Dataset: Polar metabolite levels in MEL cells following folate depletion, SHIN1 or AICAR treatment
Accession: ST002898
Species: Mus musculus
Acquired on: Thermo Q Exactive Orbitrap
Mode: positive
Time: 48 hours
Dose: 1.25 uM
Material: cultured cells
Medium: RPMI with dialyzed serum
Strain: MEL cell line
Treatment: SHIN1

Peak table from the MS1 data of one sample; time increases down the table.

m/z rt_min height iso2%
340.064 3.76 2.2e5 -
74.097 3.76 2.1e5 -
263.088 3.76 1.9e5 -
372.158 3.76 1.9e5 -
369.043 3.78 1.1e6 -
329.115 3.78 6.8e5 -
157.061 3.78 4.9e5 -
450.125 3.78 3.6e5 -
301.055 3.78 3.2e5 -
476.104 3.78 2.9e5 -
115.039 3.78 2.5e5 -
496.130 3.79 1.8e5 -
144.982 3.81 7.1e5 -
168.029 3.81 4.4e5 -
241.093 3.81 3.6e5 -
732.589 3.81 2.0e5 -
342.140 3.83 3.6e5 -
289.073 3.83 3.2e5 -
236.113 3.83 2.7e5 -
154.014 3.83 2.7e5 -
353.108 3.83 2.5e5 -
212.056 3.83 2.3e5 -
256.093 3.83 1.9e5 -
227.067 3.83 1.8e5 -
243.061 3.83 1.8e5 -
150.113 3.85 1.4e6 -
303.082 3.85 1.1e6 -
231.098 3.85 8.2e5 -
241.082 3.85 6.9e5 -
279.159 3.85 4.8e5 -
294.118 3.85 4.1e5 -
384.094 3.85 3.4e5 -
298.094 3.85 3.3e5 -
280.084 3.85 2.7e5 -
258.095 3.85 2.7e5 -
366.084 3.85 2.3e5 -
324.110 3.85 2.1e5 -
247.093 3.85 2.1e5 -
303.119 3.85 2.0e5 -
146.045 3.85 1.9e5 -
174.076 3.88 1.2e6 -
186.076 3.88 1.0e6 -
215.067 3.88 6.0e5 -
113.023 3.88 6.0e5 -
721.593 3.88 2.8e5 -
783.572 3.88 2.2e5 -
812.672 3.88 2.1e5 -
178.071 3.88 1.9e5 -
306.100 3.88 1.8e5 -
197.056 3.90 5.4e5 -
526.141 3.90 4.7e5 -
128.107 3.90 4.2e5 -
237.048 3.90 2.8e5 -
159.077 3.90 2.7e5 -
129.066 3.90 2.4e5 -
756.553 3.90 2.1e5 -
199.181 3.90 2.0e5 -
193.059 3.90 2.0e5 -
123.040 3.90 2.0e5 -
145.061 3.93 7.2e5 -
158.154 3.93 1.9e5 -
271.093 3.95 5.1e5 -
317.098 3.95 4.7e5 -
338.125 3.95 4.0e5 -
332.096 3.95 3.1e5 -
316.066 3.95 2.0e5 -
164.056 3.95 1.8e5 -
248.077 3.97 1.2e6 -
225.087 3.97 4.4e5 -
359.038 3.97 3.1e5 -
313.103 3.97 2.9e5 -
180.022 3.97 2.3e5 -
249.108 3.97 2.2e5 -
350.108 3.97 2.0e5 -
180.066 3.97 1.9e5 -
235.093 3.97 1.9e5 -
220.045 4.00 5.6e5 -
229.082 4.00 5.4e5 -
114.055 4.00 2.1e5 -
153.066 4.02 9.2e5 -
266.025 4.02 3.2e5 -
663.139 4.02 2.8e5 -
231.061 4.02 2.6e5 -
226.035 4.02 2.1e5 -
213.087 4.05 1.6e6 -
321.082 4.05 1.4e6 2
343.114 4.05 6.6e5 -
104.107 4.05 3.4e5 -
158.009 4.05 2.9e5 -
116.034 4.05 2.8e5 -
409.127 4.05 2.6e5 -
426.125 4.05 2.5e5 -
172.134 4.05 2.2e5 -
74.060 4.05 2.0e5 -
180.100 4.07 3.0e5 -
88.039 4.07 2.4e5 -
132.077 4.07 2.3e5 -
162.040 4.09 9.8e5 -
143.062 4.09 5.6e5 -
180.067 4.09 2.9e5 -
